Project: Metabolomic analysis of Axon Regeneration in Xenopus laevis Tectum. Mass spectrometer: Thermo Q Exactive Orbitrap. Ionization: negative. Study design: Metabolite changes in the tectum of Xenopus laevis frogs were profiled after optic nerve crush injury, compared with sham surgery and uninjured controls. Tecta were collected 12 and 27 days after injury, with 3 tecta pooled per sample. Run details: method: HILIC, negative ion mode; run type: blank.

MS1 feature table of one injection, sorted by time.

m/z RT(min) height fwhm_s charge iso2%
128.959 14.13 7.9e3 5 - -
87.732 14.13 4.0e2 9 - -
87.728 14.15 8.1e2 28 - -
92.927 14.23 1.5e4 7 - -
102.956 14.23 1.1e4 7 - -
94.989 14.23 7.0e3 7 - -
107.993 14.23 6.1e3 10 - -
300.094 14.23 4.8e2 10 - -
188.897 14.31 1.3e4 13 - -
304.979 14.31 6.2e2 10 - -
102.956 14.34 1.1e4 9 - -
128.959 14.34 1.0e4 9 - -
94.924 14.34 9.0e3 10 - -
94.989 14.34 4.5e3 12 - -
212.979 14.34 4.5e3 32 - -
112.987 14.34 1.2e3 11 - -
789.545 14.34 1.0e3 44 - -
445.676 14.34 8.0e2 14 - -
89.023 14.34 7.7e2 10 - -
312.973 14.34 6.2e2 32 - -
92.927 14.37 1.6e4 9 - -
96.959 14.37 1.9e3 12 - -
90.993 14.37 1.1e3 10 - -
90.999 14.37 1.1e3 12 - -
183.889 14.40 1.1e3 12 - -
789.556 14.40 6.0e2 18 - -
87.726 14.40 5.8e2 24 - -
161.841 14.42 2.0e4 19 - -
221.852 14.42 1.8e4 10 - -
205.839 14.42 1.8e4 15 - -
207.836 14.42 1.8e4 9 - -
159.844 14.42 1.7e4 10 - -
190.894 14.42 1.3e4 17 - -
162.842 14.42 1.3e4 11 - -
259.816 14.42 1.2e4 15 - -
164.835 14.42 9.2e3 9 - -
182.022 14.42 8.2e3 10 - -
129.975 14.42 6.0e3 15 - -
170.944 14.42 3.9e3 12 - -
156.056 14.42 2.3e3 7 - -
340.684 14.42 1.3e3 12 - -
142.896 14.42 1.3e3 17 - -
254.906 14.42 1.1e3 12 - -
186.918 14.42 8.6e2 19 - -
177.844 14.46 4.3e3 22 - -
197.802 14.46 4.2e3 9 - -
197.813 14.46 3.4e3 11 - -
258.819 14.46 2.5e3 14 - -
217.860 14.46 1.9e3 21 - -
221.800 14.46 1.7e3 12 - -
219.845 14.46 1.5e3 14 - -
203.844 14.46 1.4e3 21 - -
137.891 14.46 1.4e3 11 - -
199.798 14.46 1.4e3 10 - -
225.846 14.46 9.7e2 19 - -
203.947 14.46 9.0e2 12 - -
208.845 14.46 8.7e2 14 - -
176.817 14.46 7.9e2 19 - -
326.188 14.46 6.5e2 10 - -
119.975 14.46 5.2e2 17 - -
127.000 14.52 1.2e4 11 - -
197.803 14.52 4.3e3 12 - -
138.859 14.52 4.2e3 11 - -
150.886 14.52 4.0e3 11 - -
179.841 14.52 3.4e3 22 - -
238.932 14.52 3.3e3 11 - -
184.019 14.52 2.9e3 11 - -
163.988 14.52 2.8e3 12 - -
117.928 14.52 2.7e3 12 - -
214.048 14.52 1.9e3 37 - -
339.200 14.52 1.7e3 14 - -
306.919 14.52 1.4e3 24 - -
184.038 14.52 1.2e3 9 - -
208.059 14.52 1.1e3 21 - -
209.004 14.52 1.0e3 29 - -
142.974 14.52 9.8e2 14 - -
211.058 14.52 7.9e2 17 - -
197.733 14.52 7.1e2 22 - -
149.010 14.52 5.8e2 20 - -
159.844 14.54 2.1e4 8 - -
180.972 14.54 1.9e4 19 - -
198.808 14.54 1.7e4 19 - -
128.959 14.54 1.6e4 11 - -
381.160 14.54 1.4e4 14 - -
123.901 14.54 1.4e4 14 - -
421.227 14.54 1.4e4 12 1 -
164.839 14.54 1.3e4 14 - -
196.811 14.54 1.3e4 19 - -
119.034 14.54 1.3e4 15 - -
142.909 14.54 1.2e4 6 - -
153.868 14.54 1.1e4 12 - -
248.961 14.54 1.1e4 14 - -
135.970 14.54 1.0e4 14 - -
102.956 14.54 1.0e4 6 - -
119.946 14.54 1.0e4 14 - -
214.135 14.54 9.2e3 14 - -
257.053 14.54 8.4e3 14 - -
155.865 14.54 6.9e3 12 - -
146.965 14.54 5.2e3 14 - -
219.097 14.54 5.1e3 19 - -
118.930 14.54 4.5e3 6 - -
325.185 14.54 4.0e3 6 - -
211.973 14.54 4.0e3 12 - -
316.948 14.54 3.9e3 14 - -
330.964 14.54 3.7e3 17 - -
262.976 14.54 3.5e3 19 - -
169.863 14.54 2.9e3 14 - -
242.002 14.54 2.5e3 15 - -
150.941 14.54 2.5e3 14 - -
156.865 14.54 9.4e2 11 - -
252.039 14.54 8.9e2 34 - -
131.035 14.54 6.2e2 13 - -
138.920 14.54 6.0e2 21 - -
208.934 14.60 1.4e3 30 - -
259.816 14.65 2.1e4 8 - -
140.912 14.65 2.1e4 15 - -
164.839 14.65 2.0e4 7 - -
162.842 14.65 2.0e4 8 - -
127.000 14.65 1.9e4 7 - -
119.946 14.65 1.4e4 13 - -
142.909 14.65 1.3e4 10 - -
248.961 14.65 1.3e4 10 - -
164.835 14.65 1.3e4 5 - -
223.849 14.65 1.0e4 8 - -
125.899 14.65 9.8e3 12 - -
209.833 14.65 9.5e3 8 - -
163.838 14.65 9.1e3 8 - -
125.898 14.65 8.4e3 10 - -
280.070 14.65 8.2e3 15 - -
164.836 14.65 7.5e3 15 - -
236.096 14.65 7.2e3 24 - -
173.084 14.65 7.1e3 24 - -
171.831 14.65 6.9e3 25 - -
166.834 14.65 6.7e3 10 - -
199.035 14.65 6.5e3 12 - -
152.883 14.65 6.5e3 10 - -
155.873 14.65 6.4e3 10 - -
256.994 14.65 6.1e3 12 - -
166.836 14.65 5.7e3 8 - -
138.859 14.65 5.5e3 12 - -
230.007 14.65 5.3e3 10 - -
231.932 14.65 5.1e3 12 - -
184.019 14.65 5.1e3 10 - -
254.997 14.65 5.0e3 13 - -
132.899 14.65 4.7e3 8 - -
196.947 14.65 4.4e3 20 - -
121.943 14.65 4.3e3 12 - -
264.935 14.65 3.7e3 12 - -
245.947 14.65 3.6e3 8 - -
256.822 14.65 3.6e3 19 - -
253.827 14.65 3.5e3 19 - -
132.922 14.65 3.4e3 8 - -
298.097 14.65 3.4e3 15 - -
258.991 14.65 3.4e3 20 - -
108.901 14.65 3.1e3 15 - -
169.873 14.65 3.1e3 13 - -
156.056 14.65 3.1e3 15 - -
209.949 14.65 3.1e3 17 - -
233.918 14.65 2.8e3 13 - -
144.906 14.65 2.8e3 17 - -
182.929 14.65 2.8e3 21 - -
168.831 14.65 2.7e3 19 - -
157.862 14.65 2.6e3 24 - -
116.971 14.65 2.5e3 18 - -
110.898 14.65 2.5e3 15 - -
189.861 14.65 2.5e3 12 - -
232.109 14.65 2.4e3 24 - -
261.813 14.65 2.4e3 19 - -
172.941 14.65 2.3e3 32 - -
210.842 14.65 2.2e3 10 - -
384.936 14.65 2.2e3 22 - -
189.921 14.65 2.2e3 13 - -
328.055 14.65 2.1e3 12 - -
196.038 14.65 2.1e3 10 - -
191.857 14.65 1.8e3 8 - -
154.898 14.65 1.8e3 19 - -
178.815 14.65 1.7e3 17 - -
192.051 14.65 1.7e3 24 - -
231.921 14.65 1.5e3 21 - -
256.059 14.65 1.2e3 22 - -
261.099 14.65 1.1e3 23 - -
114.016 14.65 1.1e3 15 - -
152.001 14.65 1.1e3 31 - -
183.920 14.65 8.8e2 17 - -
154.027 14.65 6.5e2 29 - -
381.160 14.68 2.0e4 13 1 30
94.924 14.68 2.0e4 10 - -
128.959 14.68 2.0e4 10 - -
148.006 14.68 1.8e4 24 - -
421.227 14.68 1.7e4 12 - -
94.989 14.68 1.6e4 7 - -
119.034 14.68 1.6e4 9 - -
160.841 14.68 1.6e4 24 - -
93.007 14.68 1.4e4 10 - -
153.868 14.68 1.3e4 24 - -
166.915 14.68 1.3e4 13 - -
135.894 14.68 1.2e4 12 - -
186.103 14.68 1.2e4 15 - -
116.003 14.68 9.7e3 13 - -
136.861 14.68 9.6e3 24 - -
